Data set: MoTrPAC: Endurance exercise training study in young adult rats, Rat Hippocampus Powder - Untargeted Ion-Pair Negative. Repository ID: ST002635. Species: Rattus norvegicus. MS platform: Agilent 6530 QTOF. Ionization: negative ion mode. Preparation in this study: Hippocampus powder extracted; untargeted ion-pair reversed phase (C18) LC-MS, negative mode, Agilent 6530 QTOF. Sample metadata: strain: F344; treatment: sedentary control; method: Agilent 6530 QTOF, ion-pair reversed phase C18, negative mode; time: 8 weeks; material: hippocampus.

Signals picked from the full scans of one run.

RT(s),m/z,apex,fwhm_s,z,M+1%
15,980.017,4.7e5,3,1,24
15,982.991,5.5e4,3,1,22
15,955.972,4.3e4,4,1,21
15,1033.986,2.3e4,6,-,-
15,966.000,1.1e4,4,1,21
15,1062.021,7.2e3,4,-,-
15,1155.978,6.6e3,5,-,-
15,940.002,5.6e3,5,-,-
66,494.988,7.5e3,5,-,-
66,634.938,5.7e3,10,-,-
67,450.949,1.9e4,6,-,-
67,747.031,1.0e4,6,-,-
67,746.896,8.8e3,6,-,-
67,1157.940,6.3e3,7,1,79
67,844.879,6.1e3,6,-,-
68,614.965,1.3e5,6,1,15
68,712.948,1.2e5,6,1,19
68,794.956,1.2e5,6,1,20
68,696.973,1.2e5,6,1,18
68,141.025,1.1e5,7,1,5
68,598.990,9.6e4,6,1,17
68,810.931,9.5e4,6,1,21
68,892.938,9.0e4,6,-,-
68,630.940,8.4e4,6,1,16
68,876.963,7.9e4,6,1,22
68,778.981,7.8e4,6,1,23
68,516.982,6.6e4,6,1,15
68,680.998,6.6e4,6,1,18
68,728.923,6.5e4,6,1,20
68,418.999,6.5e4,6,-,-
68,990.921,6.2e4,6,1,30
68,908.913,6.2e4,6,1,24
68,974.946,6.1e4,6,1,30
68,434.974,5.9e4,6,1,12
68,532.957,5.5e4,6,1,16
68,1072.928,4.7e4,6,-,-
68,826.906,4.7e4,6,1,22
68,501.007,4.5e4,6,1,14
68,860.988,4.2e4,6,1,23
68,157.000,4.2e4,7,-,-
68,894.937,4.2e4,6,1,21
68,321.017,4.1e4,6,1,12
68,1088.904,4.1e4,6,1,35
68,1006.896,4.1e4,6,1,26
68,583.015,4.1e4,6,-,-
68,336.991,3.9e4,6,-,-
68,958.971,3.9e4,6,1,29
68,1056.953,3.5e4,6,-,-
68,763.006,3.4e4,6,1,22
68,1170.911,3.2e4,6,1,51
68,403.024,3.1e4,6,1,13
68,1074.928,2.8e4,6,1,29
68,1154.936,2.8e4,6,1,50
68,924.888,2.7e4,6,1,22
68,1186.887,2.5e4,6,-,-
68,646.914,2.5e4,6,1,16
68,665.023,2.2e4,6,1,23
68,1104.879,2.2e4,6,1,35
68,1188.882,2.0e4,4,1,30
68,942.996,1.9e4,8,1,26
68,239.009,1.9e4,6,-,-
68,1040.978,1.8e4,6,1,41
68,305.042,1.8e4,6,-,-
68,1058.952,1.8e4,6,1,31
68,548.932,1.7e4,6,-,-
68,223.034,1.6e4,6,-,-
68,1022.870,1.5e4,6,-,-
68,845.013,1.5e4,6,1,25
68,744.898,1.4e4,6,-,-
68,59.018,1.4e4,8,-,-
68,1024.871,1.2e4,6,1,29
68,842.880,1.0e4,6,-,-
68,1140.960,1.0e4,6,1,31
68,567.040,9.9e3,6,-,-
68,420.999,9.7e3,6,-,-
68,1122.980,9.1e3,7,-,-
68,912.912,8.9e3,6,1,29
68,387.049,8.4e3,6,-,-
68,585.015,8.4e3,6,-,-
68,1010.895,8.1e3,6,1,30
68,1120.856,8.1e3,6,-,-
68,452.948,7.7e3,6,-,-
68,1130.908,7.6e3,6,-,-
68,830.903,7.5e3,6,-,-
68,1122.916,7.4e3,9,-,-
68,550.931,6.9e3,6,-,-
68,1121.914,6.6e3,6,-,-
68,1032.924,6.4e3,6,1,46
68,880.963,6.3e3,6,-,-
68,1174.913,6.1e3,6,-,-
68,1122.847,5.9e3,4,-,-
68,1105.936,5.6e3,9,-,-
68,1162.925,5.5e3,9,2,78
68,928.888,5.5e3,8,-,-
68,1113.934,5.4e3,6,-,-
69,485.032,1.5e4,6,-,-
69,1025.000,7.8e3,8,-,-
69,1139.959,6.3e3,7,-,-
69,649.049,5.3e3,6,-,-
69,1124.969,5.2e3,4,-,-
74,402.165,1.9e4,4,1,14
74,214.049,1.4e4,3,-,-
74,471.152,5.8e3,4,-,-
74,659.268,5.2e3,3,-,-
75,381.111,5.0e4,5,1,15
75,721.181,9.9e3,3,-,-
75,846.194,9.8e3,4,-,-
76,499.052,4.2e4,4,1,18
76,874.095,3.9e4,4,-,-
76,631.139,3.8e4,4,-,-
76,756.153,3.7e4,4,-,-
76,749.081,3.6e4,4,-,-
76,881.167,3.3e4,4,-,-
76,624.066,2.9e4,4,-,-
76,1006.182,2.8e4,4,-,-
76,839.122,1.8e4,4,-,-
76,506.124,1.7e4,7,-,-
76,964.136,1.5e4,4,-,-
76,751.078,1.1e4,4,-,-
76,589.093,1.1e4,4,-,-
76,971.209,1.0e4,4,-,-
76,883.165,1.0e4,4,-,-
76,758.151,9.6e3,4,1,25
76,357.073,7.8e3,5,1,12
77,249.022,8.3e4,5,1,7
77,630.121,4.0e4,4,-,-
77,755.135,2.9e4,4,-,-
77,886.204,2.7e4,3,-,-
77,887.220,2.5e4,4,-,-
77,762.207,1.9e4,4,-,-
77,720.162,1.0e4,3,-,-
77,1017.273,6.5e3,3,-,-
78,124.008,9.0e4,9,1,3
78,636.175,4.1e4,4,-,-
78,505.106,3.9e4,4,-,-
78,892.259,2.4e4,4,1,52
78,637.192,2.0e4,4,-,-
78,761.191,1.5e4,4,-,-
78,767.245,1.5e4,4,-,-
78,380.092,1.1e4,6,-,-
78,768.261,1.1e4,4,-,-
78,643.248,1.1e4,5,1,33
78,1154.397,1.0e4,3,1,57
78,1023.328,9.2e3,3,1,77
78,1148.342,8.2e3,6,-,-
78,595.147,6.0e3,4,-,-
78,339.063,5.8e3,7,-,-
79,511.161,3.1e4,5,1,24
79,773.300,2.5e4,5,1,36
79,904.369,1.9e4,5,-,-
79,898.314,1.7e4,4,1,48
79,905.385,1.7e4,5,1,33
79,1166.508,1.5e4,5,1,56
79,1160.453,1.4e4,4,1,57
79,79.958,9.6e3,9,-,-
79,1035.438,8.9e3,4,1,53
79,642.231,8.3e3,5,-,-
79,1029.384,5.9e3,5,1,75
80,779.355,1.4e5,5,1,31
80,1172.562,7.0e4,4,1,45
80,648.285,3.7e4,5,1,32
80,386.147,2.9e4,4,-,-
80,1178.617,2.7e4,4,1,58
80,785.409,2.5e4,5,1,30
80,392.201,2.3e4,5,1,16
80,654.340,2.2e4,5,1,26
80,517.216,2.0e4,6,-,-
80,130.063,1.9e4,5,-,-
80,255.077,1.4e4,5,1,11
80,910.424,1.3e4,5,1,55
80,523.271,1.3e4,5,1,21
80,387.164,1.1e4,6,-,-
80,261.132,8.8e3,5,-,-
80,916.479,8.4e3,4,1,36
81,88.041,1.1e4,6,-,-
82,851.400,8.1e3,5,1,39
82,595.318,5.7e3,4,1,25
83,466.124,1.3e4,5,1,18
83,472.178,5.7e3,5,-,-
85,585.217,8.6e3,4,-,-
85,726.236,5.8e3,4,-,-
86,281.031,1.9e4,14,1,6
86,140.012,1.1e4,17,-,-
86,595.166,8.2e3,4,-,-
86,323.078,8.0e3,11,1,15
87,736.186,1.0e4,5,1,20
87,78.960,5.9e3,16,-,-
87,877.204,5.3e3,6,1,26
88,464.097,1.2e4,14,1,22
91,605.116,1.3e4,13,1,19
91,887.153,7.6e3,12,1,24
91,1028.171,6.3e3,12,1,30
91,788.182,5.7e3,10,1,21
92,768.117,5.3e3,13,1,29
93,909.134,5.6e3,12,-,-
95,845.107,6.4e3,13,-,-
96,444.032,5.6e3,17,1,17
107,116.929,1.1e4,20,-,-
124,135.031,6.8e3,14,-,-
134,151.026,1.7e4,16,-,-
143,243.062,3.5e4,11,1,13
143,380.177,6.8e3,9,-,-
143,549.216,6.3e3,8,1,26
143,283.164,5.5e3,8,-,-
144,374.157,3.4e4,9,1,20
144,396.139,1.5e4,10,1,21
144,561.171,5.5e3,9,1,45
146,487.132,3.1e4,11,1,25
217,366.999,6.4e3,11,-,-
220,215.961,9.1e3,20,1,18
221,132.924,9.1e3,19,-,-
221,115.921,6.6e3,17,-,-
223,183.971,2.1e4,18,-,-
224,146.046,6.6e4,12,1,8
224,102.056,1.1e4,9,1,6
224,414.127,7.0e3,18,-,-
227,331.046,7.2e3,21,-,-
227,99.926,6.3e3,19,-,-
228,245.971,1.7e4,23,-,-
239,980.017,2.3e5,3,1,24
239,955.972,2.0e4,4,-,-
239,982.995,1.3e4,5,-,-
239,957.969,6.2e3,4,-,-
240,1037.932,1.7e4,4,1,34
240,1079.942,1.2e4,4,1,36
240,1051.946,7.4e3,4,1,34
253,132.030,7.6e3,11,-,-
256,231.956,9.2e3,11,1,17
256,143.976,6.6e3,9,-,-
257,115.921,1.6e4,9,-,-
257,132.923,8.3e3,9,-,-
257,99.926,8.1e3,8,-,-
279,116.929,5.9e3,34,-,-
294,487.100,1.2e4,15,1,30
295,547.121,1.5e4,14,1,25
296,605.035,5.8e3,13,1,33
304,158.939,6.6e3,49,1,19
314,445.053,1.6e4,11,1,20
334,273.038,3.5e4,6,1,11
341,173.010,7.8e3,10,-,-
342,440.106,4.5e4,9,1,21
342,533.187,2.5e4,6,1,24
342,175.025,2.0e4,9,1,7
342,134.048,1.5e4,8,1,12
342,586.098,1.3e4,7,-,-
342,587.104,8.8e3,8,1,27
342,326.111,5.7e3,8,1,14
343,493.018,8.5e3,10,1,28
343,266.090,6.8e3,7,1,15
343,511.028,6.5e3,11,-,-
343,380.030,6.1e3,9,1,21
344,1087.325,6.0e3,6,1,37
353,308.099,2.6e4,5,1,14
353,500.125,2.5e4,5,1,16
353,617.205,2.3e4,4,1,31
353,191.020,1.3e4,8,1,12
353,518.137,8.1e3,5,1,27
353,209.031,6.3e3,8,1,12
353,639.187,5.3e3,3,-,-
354,554.149,2.0e4,4,1,18
354,245.043,1.2e4,5,-,-
355,406.076,1.6e4,3,-,-
356,582.068,8.2e3,5,-,-
356,680.045,6.2e3,5,1,22
357,194.947,7.0e4,5,-,-
357,96.970,4.4e4,5,-,-
357,292.923,3.8e4,5,-,-
357,176.936,2.9e4,5,-,-
357,390.900,2.4e4,5,-,-
357,78.960,1.5e4,5,-,-
357,488.877,1.5e4,5,-,-
357,639.765,1.1e4,4,1,7
357,586.854,8.4e3,5,-,-
357,560.140,6.1e3,6,1,33
364,744.759,5.5e3,10,-,-
367,134.895,1.5e4,19,-,-
369,955.972,1.2e4,25,-,-
369,136.892,5.6e3,18,-,-
374,639.011,5.4e3,13,1,16
376,519.052,1.5e4,12,1,17
391,1010.027,9.4e3,17,-,-
403,365.002,9.8e3,9,1,7
403,515.034,7.9e3,6,-,-
403,431.037,5.7e3,6,1,19
403,625.032,5.7e3,7,1,18
404,343.020,4.6e4,6,1,9
404,537.016,3.3e4,6,1,10
404,171.007,1.9e4,10,-,-
404,709.029,1.8e4,6,1,17
404,903.024,1.4e4,6,1,23
404,731.011,1.4e4,6,1,15
404,1097.018,6.8e3,6,1,27
404,828.987,6.2e3,8,1,20
404,1091.003,5.9e3,6,1,70
404,558.998,5.6e3,8,1,18
409,866.080,6.5e3,4,-,-
409,270.932,6.3e3,5,-,-
410,500.072,3.0e4,8,1,19
410,672.086,2.2e4,5,1,36
410,829.137,1.5e4,7,1,33
410,1001.150,9.6e3,5,1,61
410,927.114,6.4e3,6,1,32
410,598.048,5.6e3,7,-,-
410,845.103,5.2e3,5,-,-
411,478.090,1.3e5,8,1,18
411,807.155,5.0e4,7,1,30
411,980.171,1.2e4,9,1,43
411,823.122,1.1e4,8,1,28
411,1136.220,9.1e3,6,1,52
411,979.166,7.1e3,7,-,-
411,566.106,6.8e3,7,1,19
411,1152.189,5.2e3,8,1,49
412,964.207,2.1e4,8,1,38
412,958.190,1.8e4,7,1,39
412,651.109,1.7e4,9,1,31
412,733.119,1.2e4,10,1,27
412,657.124,1.1e4,12,1,34
412,669.079,8.1e3,10,1,37
412,404.051,6.6e3,10,-,-
413,306.077,5.7e5,8,1,13
413,613.160,2.6e5,6,1,27
413,635.142,1.9e5,9,1,28
413,976.163,9.4e3,8,1,41
413,498.103,7.3e3,6,-,-
413,942.224,7.0e3,8,1,44
413,406.002,5.3e3,9,-,-
414,272.089,1.1e4,8,1,16
414,473.102,8.4e3,6,1,29
414,191.020,6.2e3,6,-,-
415,1076.198,6.8e3,8,-,-
415,426.036,5.2e3,16,1,15
416,418.069,1.3e4,9,1,19
416,763.100,9.4e3,9,1,22
417,328.059,1.6e4,15,1,15
417,769.116,1.2e4,9,1,31
417,607.132,7.9e3,11,1,24
418,440.051,2.0e4,11,1,14
418,881.110,6.1e3,8,1,34
421,536.096,1.6e4,6,1,20
429,796.076,1.4e4,9,1,33
429,969.184,7.5e3,9,1,41
429,906.136,5.3e3,8,1,27
430,774.094,7.0e4,7,1,30
430,892.120,1.0e4,8,1,27
430,963.157,5.5e3,7,1,40
431,834.115,9.3e3,8,1,33
432,662.102,3.6e5,9,1,26
432,540.054,2.1e5,9,1,20
432,993.656,5.4e4,7,2,78
432,1004.647,1.0e4,9,2,97
432,762.027,8.1e3,9,1,51
432,932.631,6.0e3,7,2,76
433,760.077,4.3e4,9,1,29
434,744.104,2.4e4,11,1,31
434,684.083,1.9e4,11,1,26
435,562.035,7.3e3,11,1,19
435,644.038,6.4e3,12,1,26
435,782.060,6.1e3,12,-,-
437,725.097,1.0e4,11,1,29
438,985.154,2.9e4,6,1,42
438,922.132,2.1e4,7,1,36
438,1007.136,1.2e4,8,1,38
439,944.114,8.4e3,8,1,39
439,582.075,5.8e3,7,1,14
445,146.967,6.7e3,12,-,-
462,378.098,8.0e3,7,1,21
462,325.014,5.2e3,8,-,-
463,638.126,9.1e3,7,1,26
465,519.051,9.5e3,7,-,-
465,259.022,6.1e3,8,-,-
472,493.026,1.8e4,7,1,12
472,323.029,1.7e4,7,1,19
472,583.058,1.6e4,8,1,19
473,647.064,1.2e5,7,1,21
473,669.046,1.8e4,7,1,23
473,971.099,1.2e4,5,1,35
473,449.058,5.8e3,6,1,16
474,993.082,1.2e4,6,1,35
474,1015.063,7.6e3,6,1,48
474,345.011,6.4e3,7,1,17
475,408.006,7.7e3,7,1,16
476,146.966,9.6e3,11,-,-
480,1102.056,6.7e3,6,-,-
481,710.065,1.3e5,4,-,-
481,1081.081,6.1e3,4,-,-
484,696.092,8.1e3,7,-,-
485,1118.122,5.9e3,5,-,-
486,832.069,8.3e3,6,1,31
494,146.966,1.0e4,20,-,-
500,513.256,6.7e3,7,1,30
501,61.989,6.3e3,14,-,-
505,980.017,2.2e5,4,1,25
505,955.972,2.2e4,4,-,-
506,982.992,1.4e5,4,1,19
506,1051.946,6.8e3,4,1,22
507,473.261,8.1e3,4,1,20
509,709.117,5.9e3,15,-,-
509,1169.122,5.5e3,3,-,-
510,791.088,6.4e3,12,1,29
512,59.959,8.5e3,6,-,-
